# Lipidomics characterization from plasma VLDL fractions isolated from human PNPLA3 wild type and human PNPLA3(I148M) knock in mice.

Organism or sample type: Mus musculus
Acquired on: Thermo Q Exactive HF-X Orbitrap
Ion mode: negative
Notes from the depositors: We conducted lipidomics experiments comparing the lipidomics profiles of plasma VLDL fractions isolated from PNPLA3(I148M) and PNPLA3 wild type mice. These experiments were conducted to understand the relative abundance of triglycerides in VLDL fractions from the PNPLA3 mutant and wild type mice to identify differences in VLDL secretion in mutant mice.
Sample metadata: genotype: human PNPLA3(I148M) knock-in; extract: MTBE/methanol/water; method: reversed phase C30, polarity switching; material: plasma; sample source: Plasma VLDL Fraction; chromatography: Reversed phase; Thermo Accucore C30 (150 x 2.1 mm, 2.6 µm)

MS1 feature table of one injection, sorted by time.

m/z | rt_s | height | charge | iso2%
686.7899 | 392 | 1.2e5 | - | -
448.9967 | 392 | 1.1e5 | - | -
311.1691 | 392 | 1.1e5 | - | -
602.9162 | 392 | 1.0e5 | - | -
496.8500 | 392 | 9.6e4 | - | -
576.8147 | 392 | 9.5e4 | - | -
626.8561 | 392 | 9.5e4 | - | -
225.9082 | 392 | 8.5e4 | - | -
542.9206 | 392 | 8.4e4 | - | -
474.9334 | 392 | 8.1e4 | - | -
556.9362 | 392 | 7.6e4 | - | -
500.9064 | 393 | 3.3e5 | - | -
652.8286 | 393 | 3.2e5 | - | -
486.9519 | 393 | 2.7e5 | - | -
492.8559 | 393 | 2.6e5 | - | -
582.9089 | 393 | 2.6e5 | - | -
534.9316 | 393 | 2.6e5 | 1 | -
255.2331 | 393 | 2.6e5 | - | -
456.8977 | 393 | 2.5e5 | - | -
506.8717 | 393 | 2.5e5 | 1 | 66
466.9449 | 393 | 2.5e5 | 1 | -
490.8589 | 393 | 2.3e5 | - | -
504.8750 | 393 | 2.3e5 | - | -
542.8547 | 393 | 2.3e5 | - | -
584.8409 | 393 | 2.3e5 | - | -
602.8539 | 393 | 2.3e5 | - | -
844.9483 | 393 | 2.2e5 | - | -
548.8828 | 393 | 2.1e5 | - | -
494.8528 | 393 | 2.0e5 | - | -
472.9106 | 393 | 1.9e5 | - | -
574.8187 | 393 | 1.8e5 | - | -
480.9609 | 393 | 1.8e5 | - | -
534.8671 | 393 | 1.8e5 | - | -
470.9132 | 393 | 1.7e5 | - | -
566.8924 | 393 | 1.7e5 | - | -
530.9343 | 393 | 1.5e5 | - | -
532.9317 | 393 | 1.3e5 | - | -
251.0916 | 393 | 1.3e5 | - | -
636.8146 | 393 | 1.3e5 | - | -
355.1587 | 393 | 1.2e5 | - | -
570.8251 | 393 | 1.2e5 | - | -
770.9617 | 393 | 1.2e5 | - | -
474.9075 | 393 | 1.2e5 | - | -
564.8951 | 393 | 1.1e5 | - | -
488.9488 | 393 | 1.0e5 | - | -
620.7995 | 393 | 1.0e5 | - | -
346.9973 | 393 | 9.9e4 | - | -
538.8372 | 393 | 9.9e4 | - | -
558.8686 | 393 | 9.8e4 | - | -
454.9008 | 393 | 9.6e4 | - | -
582.8434 | 393 | 9.2e4 | - | -
600.8535 | 393 | 9.1e4 | - | -
672.8357 | 393 | 8.9e4 | - | -
496.9737 | 393 | 8.8e4 | - | -
528.8137 | 393 | 8.4e4 | - | -
630.8857 | 393 | 7.6e4 | - | -
544.8495 | 393 | 7.0e4 | - | -
638.8128 | 394 | 2.4e5 | - | -
572.8224 | 394 | 1.7e5 | - | -
540.8335 | 394 | 1.5e5 | - | -
598.9221 | 394 | 1.4e5 | - | -
542.8299 | 394 | 1.3e5 | - | -
422.9367 | 394 | 1.2e5 | - | -
424.9339 | 394 | 1.2e5 | - | -
688.9575 | 394 | 1.1e5 | - | -
400.1561 | 394 | 1.1e5 | - | -
325.1845 | 394 | 9.3e4 | - | -
526.8164 | 394 | 9.1e4 | - | -
262.0749 | 394 | 8.8e4 | - | -
622.7967 | 394 | 8.7e4 | - | -
438.9494 | 394 | 7.7e4 | - | -
566.9578 | 394 | 7.2e4 | - | -
640.8103 | 395 | 2.8e5 | - | -
540.9237 | 395 | 2.1e5 | - | -
634.8807 | 395 | 1.9e5 | - | -
587.9067 | 395 | 1.7e5 | - | -
224.8741 | 395 | 1.3e5 | - | -
894.9448 | 395 | 1.1e5 | - | -
596.9256 | 395 | 9.7e4 | - | -
264.9343 | 395 | 7.5e4 | - | -
477.3053 | 396 | 1.8e5 | - | -
612.8398 | 396 | 1.1e5 | - | -
655.8292 | 396 | 9.5e4 | - | -
247.7952 | 397 | 8.8e4 | - | -
638.8747 | 399 | 9.0e4 | - | -
632.8834 | 399 | 1.8e5 | - | -
621.8679 | 399 | 1.5e5 | - | -
243.0604 | 399 | 1.1e5 | - | -
660.8177 | 399 | 9.6e4 | - | -
692.7815 | 399 | 8.8e4 | - | -
674.7712 | 399 | 7.5e4 | - | -
372.1138 | 399 | 7.5e4 | - | -
535.9349 | 399 | 7.4e4 | - | -
571.8934 | 400 | 1.6e5 | - | -
815.6049 | 400 | 1.2e5 | - | -
426.1723 | 400 | 1.1e5 | - | -
354.3020 | 400 | 9.2e4 | - | -
242.1765 | 400 | 8.2e4 | - | -
212.9790 | 401 | 1.1e5 | - | -
267.0680 | 401 | 8.6e4 | - | -
